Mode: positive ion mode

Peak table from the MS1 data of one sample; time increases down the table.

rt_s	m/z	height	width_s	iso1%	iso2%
1290	378.029	9.9e3	19	-	-
1292	376.042	2.3e4	36	-	-
1292	376.032	1.7e4	27	-	-
1294	810.880	1.3e4	76	-	-
1296	266.235	8.2e3	23	-	-
1300	195.088	9.7e3	24	-	-
1303	522.343	4.4e4	6	-	-
1303	681.260	4.4e4	8	-	-
1303	427.284	4.1e4	8	-	-
1303	1071.393	4.0e4	8	55	-
1303	236.184	3.1e4	12	-	-
1303	142.097	2.9e4	8	-	-
1303	378.041	1.5e4	27	-	-
1305	611.287	2.0e4	99	-	-
1307	143.118	8.4e3	41	-	-
1309	514.621	3.6e4	6	-	-
1309	771.271	3.1e4	13	-	-
1309	919.249	2.8e4	8	-	-
1309	950.289	2.6e4	15	-	-
1309	474.632	2.6e4	12	-	-
1309	142.098	2.3e4	6	-	-
1309	969.238	1.0e4	16	-	-
1309	304.641	7.1e3	14	-	-
1313	236.184	2.6e4	12	-	-
1313	394.324	1.1e4	23	-	-
1313	324.207	1.1e4	37	-	-
1318	1069.341	3.3e4	14	-	-
1318	609.300	7.1e3	37	-	-
1320	489.650	1.7e4	7	-	-
1323	489.622	3.9e4	9	-	-
1323	847.231	3.7e4	9	-	-
1323	489.629	3.3e4	9	-	-
1323	509.113	2.8e4	9	-	-
1323	980.325	2.4e4	9	-	-
1323	501.124	2.3e4	9	-	-
1323	489.644	1.9e4	9	-	-
1323	469.354	1.7e4	91	-	-
1325	142.097	2.6e4	30	-	-
1325	249.206	1.8e4	56	-	-
1325	932.319	1.7e4	19	-	-
1325	224.185	1.6e4	56	-	-
1325	491.300	1.4e4	21	-	-
1327	541.281	1.5e4	51	-	-
1327	267.235	5.9e3	33	-	-
1330	810.934	8.7e3	39	-	-
1332	394.337	9.3e3	23	-	-
1334	181.122	3.5e4	10	-	-
1335	641.171	3.4e4	7	-	-
1335	378.030	1.9e4	23	-	-
1337	609.217	4.2e4	9	-	-
1337	224.185	1.4e4	20	-	-
1339	252.085	1.5e4	18	-	-
1341	473.201	1.6e4	9	-	-
1341	810.398	1.3e4	21	-	-
1341	188.019	7.3e3	17	-	-
1344	962.665	4.3e4	9	-	-
1344	962.412	4.2e4	9	96	-
1344	1283.214	3.1e4	9	-	-
1344	235.182	1.7e4	11	-	-
1346	142.097	2.6e4	28	-	-
1346	188.019	7.4e3	21	-	-
1350	619.202	3.7e4	9	-	-
1352	930.403	3.7e4	10	-	-
1352	142.098	1.8e4	7	-	-
1352	810.433	1.3e4	54	-	-
1352	376.045	9.1e3	12	-	-
1354	649.233	2.3e4	11	-	-
1357	609.263	1.2e4	31	-	-
1359	484.184	3.4e4	11	-	-
1359	249.206	1.8e4	29	-	-
1361	1119.725	1.9e4	31	-	-
1361	520.232	1.8e4	11	-	-
1361	1495.707	1.4e4	125	-	-
1361	224.185	1.2e4	18	-	-
1363	377.041	4.3e4	17	-	-
1363	579.207	3.8e4	11	-	-
1363	236.184	3.5e4	18	-	-
1363	294.596	2.9e4	9	-	-
1363	559.180	2.6e4	9	-	-
1363	610.211	1.0e4	85	-	-
1365	266.232	4.5e4	23	-	-
1365	142.097	3.5e4	9	-	-
1365	827.406	3.5e4	7	-	-
1365	680.778	2.9e4	9	-	-
1365	376.042	2.0e4	23	21	-
1365	294.599	1.2e4	9	-	-
1365	394.323	1.1e4	17	-	-
1365	143.118	1.0e4	38	-	-
1365	239.212	6.9e3	52	-	-
1365	188.019	5.8e3	17	-	-
1368	609.263	1.3e4	15	-	-
1368	195.087	7.9e3	35	-	-
1370	224.185	1.7e4	32	-	-
1370	380.023	4.7e3	22	-	-
1372	236.184	3.1e4	24	-	-
1372	839.370	1.5e4	10	-	-
1372	382.029	1.1e4	109	-	-
1375	235.179	2.6e4	140	-	-
1375	1018.319	1.7e4	11	-	-
1375	810.398	1.6e4	37	-	-
1375	609.194	5.3e3	13	-	-
1376	377.041	4.2e4	17	-	-
1376	1118.722	2.7e4	132	-	-
1376	622.212	2.2e4	10	-	-
1378	469.353	1.9e4	51	-	-
1378	609.201	7.0e3	9	-	-
1378	188.017	4.1e3	15	-	-
1383	540.946	3.2e4	54	-	-
1388	509.128	3.8e4	8	-	-
1390	592.202	1.9e4	15	-	-
1390	249.206	1.5e4	16	-	-
1390	198.185	1.0e4	39	-	-
1390	376.045	6.3e3	20	-	-
1392	142.097	2.6e4	37	-	-
1392	1123.677	8.2e3	41	-	-
1392	811.382	6.4e3	48	-	-
1396	695.364	2.0e4	15	-	-
1396	1252.565	1.8e4	9	-	-
1396	308.124	1.6e4	14	-	-
1400	1119.520	2.6e4	9	-	-
1400	821.322	8.6e3	10	-	-
1402	249.206	1.8e4	17	-	-
1404	379.038	2.8e4	17	-	-
1404	378.026	1.6e4	108	-	-
1406	540.612	4.2e4	59	-	-
1406	377.041	3.7e4	26	-	-
1406	470.357	8.1e3	28	-	-
1409	142.097	2.3e4	7	-	-
1409	626.244	1.1e4	17	-	-
1411	224.185	1.4e4	27	-	-
1413	249.206	2.0e4	18	-	-
1415	463.604	3.4e4	8	-	-
1415	142.097	3.1e4	16	-	-
1415	423.616	2.5e4	8	-	-
1415	423.604	2.4e4	8	-	-
1415	267.236	7.7e3	22	-	-
1417	609.217	3.4e4	21	-	-
1417	423.619	1.2e4	14	-	-
1419	815.276	2.5e4	9	-	-
1425	788.276	2.9e4	18	-	-
1425	979.447	2.5e4	14	-	-
1427	142.098	2.0e4	8	-	-
1427	378.558	2.0e4	14	-	-
1429	377.041	3.6e4	30	-	-
1429	688.119	1.4e4	21	-	-
1431	1353.260	1.8e4	19	74	-
1431	1069.118	1.1e4	19	-	-
1431	143.118	8.6e3	34	-	-
1431	1034.114	5.4e3	17	-	-
1433	339.071	3.8e4	18	24	-
1433	249.206	1.5e4	17	-	-
1433	610.266	6.0e3	24	-	-
1436	1370.287	4.4e4	21	64	31
1436	523.108	2.7e4	10	-	-
1436	865.098	1.4e4	21	65	-
1436	1203.200	1.1e4	19	-	-
1436	1033.171	6.6e3	19	-	-
1439	366.176	2.8e4	10	-	-
1439	356.097	2.6e4	30	-	-
1439	699.104	2.3e4	26	37	-
1439	206.081	1.5e4	26	-	-
1439	1015.232	7.3e3	19	-	-
1441	694.135	1.7e4	22	-	-
1443	823.172	2.9e4	14	-	-
1443	1053.145	2.2e4	26	54	-
1443	236.184	2.2e4	9	-	-
1443	731.054	1.2e4	22	-	-
1443	865.625	1.2e4	21	-	-
1443	1148.476	1.1e4	24	130	-
1445	459.070	1.7e4	14	-	-
1445	224.185	1.6e4	81	-	-
1445	250.552	1.2e4	20	-	-
1445	475.043	7.5e3	16	-	-
1445	540.599	3.1e3	10	-	-
1447	979.447	2.7e4	16	111	-
1447	464.050	1.3e4	34	-	-
1447	443.093	1.2e4	14	-	-
1447	715.053	5.7e3	22	-	-
1453	607.201	3.8e4	9	-	-
1453	1149.495	2.9e4	11	-	-
1453	825.390	2.2e4	13	-	-
1453	653.635	9.6e3	11	-	-
1455	597.238	2.7e4	7	-	-
1455	633.515	1.5e4	9	-	-
1457	541.281	1.6e4	16	-	-
1457	614.264	1.5e4	9	-	-
1457	188.020	7.6e3	11	-	-
1459	509.128	2.6e4	5	-	-
1459	810.378	1.1e4	25	91	-
1459	267.236	9.4e3	21	-	-
1459	380.023	6.0e3	9	-	-
1460	142.097	2.8e4	14	-	-
1460	143.118	9.0e3	14	-	-
1462	363.084	1.9e4	23	-	-
1465	261.550	4.4e4	9	49	-
1466	174.371	2.3e4	8	-	-
1466	524.084	2.2e4	14	-	-
1466	262.058	1.8e4	13	-	-
1466	198.185	1.3e4	20	-	-
1468	542.082	3.8e4	15	46	-
